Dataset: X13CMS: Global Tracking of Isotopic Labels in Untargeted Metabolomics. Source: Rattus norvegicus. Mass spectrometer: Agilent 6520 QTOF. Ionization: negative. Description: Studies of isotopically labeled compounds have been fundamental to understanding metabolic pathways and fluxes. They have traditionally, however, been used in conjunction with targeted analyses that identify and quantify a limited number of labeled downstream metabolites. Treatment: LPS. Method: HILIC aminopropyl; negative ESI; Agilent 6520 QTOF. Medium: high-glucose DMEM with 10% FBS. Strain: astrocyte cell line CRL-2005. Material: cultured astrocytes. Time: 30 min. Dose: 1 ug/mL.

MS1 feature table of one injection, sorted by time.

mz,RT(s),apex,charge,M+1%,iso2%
1440.981,1013,2.6e3,-,-,-
836.079,1014,8.3e3,1,35,-
926.482,1014,3.8e3,-,-,-
916.000,1014,3.8e3,-,-,-
1050.488,1014,3.1e3,-,-,-
777.057,1015,4.1e3,-,-,-
345.067,1015,3.6e3,-,-,-
942.000,1015,2.8e3,-,-,-
344.070,1016,1.3e4,-,-,-
858.050,1016,7.3e3,-,-,-
752.007,1016,4.8e3,-,-,-
1476.950,1016,2.8e3,-,-,-
1318.984,1016,2.5e3,-,-,-
648.031,1016,2.5e3,-,-,-
672.077,1017,9.9e3,-,-,-
613.058,1017,4.4e3,-,-,-
1079.990,1017,3.0e3,-,-,-
1358.969,1017,2.7e3,-,-,-
730.031,1017,2.7e3,-,-,-
972.978,1017,2.5e3,-,-,-
426.072,1018,1.2e4,-,-,-
834.005,1018,4.4e3,-,-,-
815.498,1018,3.6e3,-,-,-
844.476,1018,3.5e3,1,73,-
918.047,1018,2.8e3,-,-,-
402.028,1018,2.7e3,-,-,-
1458.948,1018,2.6e3,-,-,-
366.051,1019,1.4e4,-,-,-
181.067,1019,1.2e4,-,-,-
284.049,1019,1.0e4,-,-,-
508.074,1019,8.3e3,-,-,-
670.009,1019,4.7e3,-,-,-
885.482,1019,3.8e3,-,-,-
424.007,1019,2.8e3,-,-,-
1300.956,1019,2.6e3,-,-,-
803.484,1020,3.0e3,-,-,-
859.041,1020,2.9e3,-,-,-
1242.463,1020,2.8e3,-,-,-
1107.970,1020,2.6e3,-,-,-
1435.949,1020,2.6e3,-,-,-
1207.995,1020,2.5e3,-,-,-
1446.940,1020,2.6e3,-,-,-
588.009,1021,3.8e3,-,-,-
997.999,1021,3.3e3,-,-,-
506.008,1021,3.3e3,-,-,-
812.030,1021,3.1e3,-,-,-
1161.979,1021,2.7e3,-,-,-
1160.467,1021,2.7e3,-,-,-
968.484,1021,2.7e3,-,-,-
1289.981,1021,2.5e3,-,-,-
389.120,1022,6.8e3,-,-,-
238.024,1022,4.1e3,-,-,-
762.486,1022,2.6e3,-,-,-
1188.946,1022,2.5e3,1,105,-
353.146,1023,1.2e4,-,-,-
337.232,1023,2.6e3,-,-,-
435.149,1024,9.0e3,-,-,-
1272.963,1024,2.7e3,-,-,-
1296.967,1024,2.6e3,-,-,-
844.968,1025,3.6e3,-,-,-
890.961,1025,2.6e3,-,-,-
1382.948,1026,2.9e3,1,88,-
1049.980,1027,3.8e3,-,-,-
786.005,1027,2.9e3,-,-,-
745.023,1027,2.7e3,-,-,-
1499.951,1027,2.5e3,-,-,-
862.018,1028,5.6e3,-,-,-
726.906,1028,2.9e3,-,-,-
1202.967,1028,2.5e3,-,-,-
698.020,1029,1.0e4,-,-,-
1067.977,1029,3.1e3,-,-,-
1025.983,1029,3.1e3,-,-,-
1078.456,1029,3.0e3,-,-,-
1270.952,1029,2.9e3,-,-,-
897.978,1029,2.9e3,-,-,-
1172.474,1029,2.7e3,-,-,-
1351.949,1029,2.6e3,-,-,-
1119.458,1029,2.5e3,-,-,-
616.020,1030,1.1e4,1,21,-
1417.954,1030,3.2e3,-,-,-
1199.944,1030,3.0e3,-,-,-
985.982,1030,2.8e3,-,-,-
517.151,1030,2.6e3,-,-,-
785.992,1031,3.6e3,-,-,-
808.908,1031,3.3e3,-,-,-
1266.971,1031,2.8e3,-,-,-
591.034,1031,2.6e3,-,-,-
719.980,1031,2.6e3,-,-,-
1125.998,1032,2.7e3,-,-,-
1002.996,1032,2.7e3,-,-,-
1247.970,1032,2.6e3,-,-,-
909.506,1032,2.6e3,-,-,-
1324.455,1032,2.5e3,-,-,-
972.947,1032,2.5e3,-,-,-
126.003,1033,4.0e3,-,-,-
125.010,1033,3.5e3,-,-,-
839.003,1033,2.9e3,-,-,-
509.983,1034,3.4e3,-,-,-
1352.946,1034,2.7e3,-,-,-
1242.447,1034,2.5e3,-,-,-
1134.937,1034,2.5e3,-,-,-
452.015,1035,1.1e4,-,-,-
669.999,1035,3.5e3,-,-,-
1201.963,1035,2.9e3,-,-,-
281.245,1035,2.7e3,-,-,-
1475.925,1035,2.7e3,-,-,-
1276.954,1035,2.7e3,-,-,-
890.906,1035,3.2e3,-,-,-
1270.940,1035,3.0e3,-,-,-
961.516,1035,2.9e3,-,-,-
1172.966,1035,2.7e3,-,-,-
79.957,1036,6.0e3,-,-,-
410.984,1036,4.2e3,-,-,-
744.021,1036,4.0e3,-,-,-
406.163,1036,3.9e3,-,-,-
1288.980,1036,3.3e3,-,-,-
833.985,1036,3.2e3,-,-,-
427.982,1036,3.0e3,-,-,-
1217.929,1036,2.7e3,-,-,-
494.185,1037,8.4e3,-,-,-
181.965,1037,5.4e3,-,-,-
944.009,1037,3.9e3,-,-,-
858.033,1037,3.8e3,-,-,-
754.066,1037,3.5e3,-,-,-
1117.964,1037,2.9e3,-,-,-
699.022,1037,2.6e3,-,-,-
1105.953,1037,2.6e3,-,-,-
1213.473,1037,2.6e3,-,-,-
534.018,1038,1.1e4,-,-,-
412.182,1038,1.0e4,-,-,-
780.021,1038,9.2e3,-,-,-
755.993,1038,6.4e3,-,-,-
967.980,1038,4.1e3,-,-,-
576.186,1038,4.0e3,-,-,-
881.011,1038,3.8e3,-,-,-
1131.966,1038,3.2e3,-,-,-
915.970,1038,2.9e3,-,-,-
1370.933,1038,2.8e3,-,-,-
1417.934,1038,2.6e3,-,-,-
1061.964,1038,2.5e3,-,-,-
370.013,1039,1.0e4,-,-,-
1354.935,1039,2.5e3,-,-,-
1160.955,1040,4.5e3,-,-,-
644.913,1040,3.3e3,-,-,-
1295.953,1040,2.5e3,-,-,-
1228.934,1040,2.5e3,-,-,-
288.011,1041,7.0e3,-,-,-
1393.932,1041,3.0e3,-,-,-
884.467,1041,2.9e3,-,-,-
1007.468,1041,2.7e3,-,-,-
815.964,1041,2.7e3,-,-,-
745.017,1041,2.7e3,-,-,-
673.981,1042,4.6e3,-,-,-
1264.970,1042,4.1e3,-,-,-
732.974,1042,3.1e3,-,-,-
1281.949,1042,3.0e3,-,-,-
843.464,1042,2.9e3,-,-,-
1184.970,1042,2.8e3,-,-,-
215.031,1042,2.5e3,-,-,-
591.980,1043,3.7e3,-,-,-
744.008,1043,3.4e3,-,-,-
488.165,1043,3.4e3,-,-,-
1293.945,1043,2.6e3,-,-,-
1201.457,1043,2.5e3,-,-,-
880.995,1044,3.4e3,-,-,-
1365.929,1044,2.8e3,-,-,-
1023.949,1044,2.5e3,-,-,-
694.031,1045,6.6e3,-,-,-
862.005,1045,5.1e3,-,-,-
776.033,1045,4.4e3,-,-,-
1008.470,1045,3.4e3,-,-,-
1201.928,1045,3.0e3,-,-,-
1061.482,1045,2.9e3,-,-,-
962.989,1045,2.7e3,-,-,-
1329.923,1045,2.5e3,-,-,-
799.020,1046,4.7e3,-,-,-
1025.962,1046,3.1e3,-,-,-
1189.937,1046,2.9e3,-,-,-
1353.925,1046,2.7e3,-,-,-
972.920,1047,3.9e3,-,-,-
1044.005,1047,3.2e3,-,-,-
1363.927,1047,2.9e3,-,-,-
1119.950,1047,2.9e3,-,-,-
1276.938,1047,2.7e3,1,83,-
1269.924,1048,2.8e3,1,116,-
1452.919,1048,2.6e3,-,-,-
1341.917,1048,2.5e3,-,-,-
856.988,1049,1.1e4,-,-,-
1035.952,1049,3.6e3,-,-,-
858.014,1049,3.4e3,-,-,-
1281.928,1049,3.2e3,-,-,-
751.970,1049,3.0e3,-,-,-
1394.931,1049,2.8e3,-,-,-
1352.920,1049,2.7e3,-,-,-
1228.923,1049,2.6e3,-,-,-
884.966,1050,6.1e3,1,66,-
996.452,1050,3.3e3,-,-,-
1216.923,1050,2.8e3,-,-,-
979.976,1050,2.8e3,-,-,-
1260.911,1050,2.6e3,-,-,-
1052.929,1050,3.9e3,-,-,-
1030.984,1050,3.7e3,-,-,-
732.964,1050,3.4e3,-,-,-
1288.951,1050,3.2e3,-,-,-
926.462,1050,3.1e3,-,-,-
1381.903,1050,2.8e3,-,-,-
1213.952,1050,2.7e3,-,-,-
1200.955,1051,3.7e3,1,76,-
1148.952,1051,3.4e3,-,-,-
1283.958,1051,3.1e3,-,-,-
990.990,1051,3.1e3,-,-,-
1187.924,1051,2.8e3,-,-,-
1165.962,1051,2.5e3,-,-,-
773.989,1052,1.1e4,-,-,-
843.964,1052,5.7e3,-,-,-
861.991,1052,4.3e3,-,-,-
731.981,1052,4.2e3,-,-,-
1065.923,1052,4.2e3,-,-,-
1311.943,1052,3.4e3,-,-,-
1393.910,1052,2.7e3,-,-,-
1060.479,1052,2.6e3,-,-,-
1271.946,1053,3.2e3,-,-,-
1300.923,1054,3.4e3,-,-,-
1083.978,1054,3.0e3,-,-,-
979.966,1054,2.6e3,-,-,-
1160.450,1054,2.5e3,-,-,-
1358.903,1054,2.5e3,-,-,-
801.975,1055,5.4e3,-,-,-
1229.932,1055,3.6e3,-,-,-
1298.909,1055,2.6e3,-,-,-
1383.910,1055,2.6e3,-,-,-
1434.926,1055,2.5e3,-,-,-
1422.896,1055,2.5e3,-,-,-
774.987,1056,1.4e4,-,-,-
1078.950,1056,6.0e3,-,-,-
802.962,1056,5.8e3,-,-,-
612.019,1056,4.7e3,-,-,-
857.999,1056,3.1e3,-,-,-
962.972,1056,2.9e3,-,-,-
1322.933,1056,2.9e3,-,-,-
859.939,1056,2.8e3,-,-,-
1340.904,1056,2.8e3,-,-,-
1276.912,1056,2.8e3,-,-,-
1178.909,1056,2.7e3,-,-,-
1184.959,1056,2.5e3,-,-,-
656.990,1057,1.1e4,1,25,-
784.972,1057,3.9e3,-,-,-
873.934,1057,3.9e3,-,-,-
1188.925,1057,3.8e3,-,-,-
612.049,1057,3.5e3,-,-,-
1117.936,1057,3.1e3,-,-,-
966.469,1057,2.9e3,-,-,-
955.451,1057,2.7e3,-,-,-
1008.459,1057,2.6e3,-,-,-
745.000,1057,2.5e3,-,-,-
1118.951,1058,3.8e3,-,-,-
1270.915,1058,3.3e3,-,-,-
1264.945,1058,3.3e3,-,-,-
1119.930,1058,3.0e3,-,-,-
1342.898,1058,2.6e3,-,-,-
611.987,1059,4.7e3,-,-,-
1258.898,1059,3.3e3,-,-,-
691.990,1060,1.3e4,-,-,-
427.016,1060,8.7e3,-,-,-
1077.951,1060,5.4e3,-,-,-
1036.950,1060,4.7e3,1,70,-
731.972,1060,3.8e3,-,-,-
743.995,1060,2.9e3,-,-,-
1440.889,1060,2.6e3,-,-,-
985.962,1060,2.5e3,-,-,-
352.161,1061,8.3e3,-,-,-
995.948,1061,6.1e3,-,-,-
719.965,1061,3.5e3,-,-,-
1212.945,1061,3.1e3,-,-,-
1023.928,1061,3.0e3,-,-,-
842.967,1062,5.4e3,-,-,-
760.959,1062,5.1e3,-,-,-
803.970,1062,3.5e3,-,-,-
1001.960,1062,3.1e3,-,-,-
1037.454,1062,2.8e3,-,-,-
1328.880,1062,2.6e3,-,-,-
949.973,1062,2.6e3,-,-,-
962.010,1063,4.2e3,-,-,-
1259.897,1063,3.0e3,-,-,-
1199.929,1063,2.7e3,-,-,-
1246.899,1063,2.7e3,-,-,-
1076.954,1064,6.6e3,-,-,-
1299.905,1064,3.1e3,-,-,-
925.468,1064,2.9e3,-,-,-
693.993,1065,4.8e3,-,-,-
857.984,1065,3.1e3,-,-,-
1246.875,1065,3.0e3,-,-,-
773.476,1065,2.8e3,-,-,-
908.977,1065,2.8e3,-,-,-
1287.891,1065,2.7e3,-,-,-
1341.891,1065,2.7e3,-,-,-
1064.929,1065,2.6e3,-,-,-
1252.920,1065,2.6e3,1,106,-
1025.426,1065,2.5e3,-,-,-
939.980,1065,2.5e3,-,-,-
1170.923,1065,2.5e3,-,-,-
181.008,1065,1.1e4,-,-,-
871.943,1065,4.6e3,-,-,-
955.934,1065,3.7e3,-,-,-
1106.926,1065,3.5e3,2,69,-
1134.906,1065,3.4e3,-,-,-
1216.898,1065,3.0e3,1,110,-
1394.894,1065,2.8e3,-,-,-
856.478,1065,2.8e3,-,-,-
994.949,1066,9.1e3,-,-,-
1024.924,1066,4.1e3,-,-,-
1206.928,1066,3.1e3,-,-,-
1358.873,1066,3.1e3,-,-,-
1301.912,1066,2.8e3,-,-,-
1228.902,1066,2.5e3,-,-,-
509.020,1067,6.7e3,-,-,-
1218.904,1067,4.4e3,1,63,-
983.922,1067,4.4e3,-,-,-
825.987,1067,3.6e3,-,-,-
1382.901,1067,3.1e3,-,-,-
873.446,1067,2.8e3,-,-,-
574.988,1068,8.6e3,-,-,-
872.940,1068,6.0e3,-,-,-
789.939,1068,4.4e3,-,-,-
943.919,1068,4.0e3,-,-,-
1288.887,1068,3.1e3,-,-,-
962.959,1068,2.9e3,-,-,-
1176.887,1068,2.9e3,-,-,-
1410.881,1068,2.5e3,1,95,-
953.947,1069,4.0e3,-,-,-
720.955,1069,3.8e3,-,-,-
859.924,1069,3.5e3,-,-,-
1147.920,1069,3.3e3,-,-,-
388.134,1070,1.1e4,-,-,-
860.921,1070,5.2e3,-,-,-
1182.951,1070,3.6e3,-,-,-
346.142,1070,3.5e3,-,-,-
978.961,1070,3.4e3,-,-,-
1200.915,1070,3.0e3,-,-,-
982.926,1070,2.9e3,-,-,-
803.463,1070,2.8e3,-,-,-
1264.912,1070,2.7e3,-,-,-
916.942,1070,2.7e3,-,-,-
1260.888,1070,2.6e3,-,-,-
1248.867,1070,2.5e3,-,-,-
1079.932,1070,2.5e3,-,-,-
914.447,1071,3.2e3,-,-,-
1194.874,1071,3.2e3,-,-,-
821.971,1071,2.9e3,-,-,-
1247.888,1071,2.9e3,-,-,-
762.951,1071,2.8e3,-,-,-
802.462,1071,2.7e3,-,-,-
1090.934,1071,2.7e3,-,-,-
867.961,1071,2.6e3,-,-,-
1008.933,1071,2.6e3,-,-,-
1001.935,1071,2.5e3,-,-,-
996.945,1072,7.2e3,-,-,-
761.958,1072,4.7e3,-,-,-
1012.900,1072,3.7e3,-,-,-
1124.943,1072,3.5e3,-,-,-
832.445,1072,3.3e3,-,-,-
1101.953,1072,3.1e3,1,87,-
1000.889,1072,2.8e3,-,-,-
1317.853,1072,2.8e3,-,-,-
1105.928,1072,2.5e3,-,-,-
912.948,1073,1.3e4,1,57,-
942.922,1073,4.6e3,-,-,-
861.927,1073,4.0e3,-,-,-
1160.922,1073,4.0e3,-,-,-
382.119,1073,4.0e3,-,-,-
1300.887,1073,3.6e3,-,-,-
1025.922,1073,3.6e3,-,-,-
880.980,1073,3.0e3,-,-,-
1177.904,1073,2.7e3,-,-,-
1205.877,1073,2.7e3,-,-,-
1411.864,1073,2.6e3,-,-,-
609.989,1074,1.3e4,-,-,-
790.938,1074,5.4e3,-,-,-
1136.904,1074,4.8e3,-,-,-
390.135,1074,3.8e3,-,-,-
1229.902,1074,3.3e3,-,-,-
1083.878,1074,3.1e3,-,-,-
984.965,1075,5.3e3,-,-,-
447.982,1075,4.6e3,-,-,-
719.954,1075,3.4e3,-,-,-
1048.942,1075,3.4e3,-,-,-
1287.867,1075,2.7e3,-,-,-
1270.892,1075,2.6e3,-,-,-
1329.878,1075,2.5e3,-,-,-
345.013,1076,1.1e4,-,-,-
914.943,1076,1.0e4,-,-,-
954.943,1076,5.0e3,-,-,-
1135.896,1076,3.4e3,-,-,-
1241.904,1076,2.8e3,-,-,-
856.471,1076,2.6e3,-,-,-
1110.872,1076,2.6e3,-,-,-
1031.898,1076,2.5e3,-,-,-
901.920,1077,4.9e3,-,-,-
1188.899,1077,3.0e3,-,-,-
707.932,1077,2.9e3,-,-,-
